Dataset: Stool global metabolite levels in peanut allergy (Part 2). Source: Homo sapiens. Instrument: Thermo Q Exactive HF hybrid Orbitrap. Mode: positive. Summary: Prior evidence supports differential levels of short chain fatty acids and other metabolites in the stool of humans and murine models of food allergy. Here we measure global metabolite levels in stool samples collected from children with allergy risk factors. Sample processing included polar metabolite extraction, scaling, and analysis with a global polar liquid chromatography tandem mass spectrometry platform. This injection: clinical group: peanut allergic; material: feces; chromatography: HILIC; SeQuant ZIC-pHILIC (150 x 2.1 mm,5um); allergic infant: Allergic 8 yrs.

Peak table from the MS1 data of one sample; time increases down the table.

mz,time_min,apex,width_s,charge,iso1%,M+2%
140.0535,8.19,4.1e5,6,-,-,-
140.0344,8.19,3.6e5,9,-,-,-
297.1427,8.19,2.8e5,18,-,-,-
300.1424,8.19,2.7e5,22,-,-,-
213.0978,8.19,2.4e5,8,-,-,-
204.1586,8.19,2.3e5,19,-,-,-
255.1352,8.19,2.0e5,12,-,-,-
222.1329,8.19,1.9e5,19,-,-,-
216.0983,8.19,1.5e5,11,-,-,-
172.0409,8.19,1.5e5,8,-,-,-
148.0431,8.22,6.9e5,12,-,-,-
272.1228,8.22,6.0e5,63,-,-,-
245.1120,8.22,5.0e5,14,-,-,-
189.0876,8.22,4.1e5,16,-,-,-
300.3380,8.22,3.9e5,11,-,-,-
278.1697,8.22,3.8e5,14,-,-,-
227.0800,8.22,3.1e5,16,-,-,-
169.0589,8.22,2.7e5,12,-,-,-
189.0740,8.22,2.7e5,6,-,-,-
214.0900,8.22,2.3e5,21,-,-,-
86.0607,8.22,1.9e5,6,-,-,-
304.1377,8.22,1.7e5,5,-,-,-
205.0454,8.22,1.6e5,9,-,-,-
240.0946,8.22,1.6e5,11,-,-,-
134.0314,8.22,1.4e5,9,-,-,-
234.0877,8.22,1.3e5,9,-,-,-
151.0558,8.25,5.3e5,15,-,-,-
242.1034,8.25,3.9e5,12,-,-,-
227.0781,8.25,3.3e5,16,-,-,-
183.0745,8.25,2.7e5,15,-,-,-
297.1460,8.25,2.1e5,15,-,-,-
316.1398,8.25,2.0e5,23,-,-,-
248.1142,8.25,2.0e5,39,-,-,-
344.1435,8.25,1.7e5,15,-,-,-
149.6566,8.25,1.6e5,12,-,-,-
192.1239,8.25,1.5e5,7,-,-,-
150.4622,8.25,1.5e5,11,-,-,-
146.0272,8.25,1.3e5,8,-,-,-
326.1220,8.25,1.3e5,11,-,-,-
251.1379,8.25,1.2e5,18,-,-,-
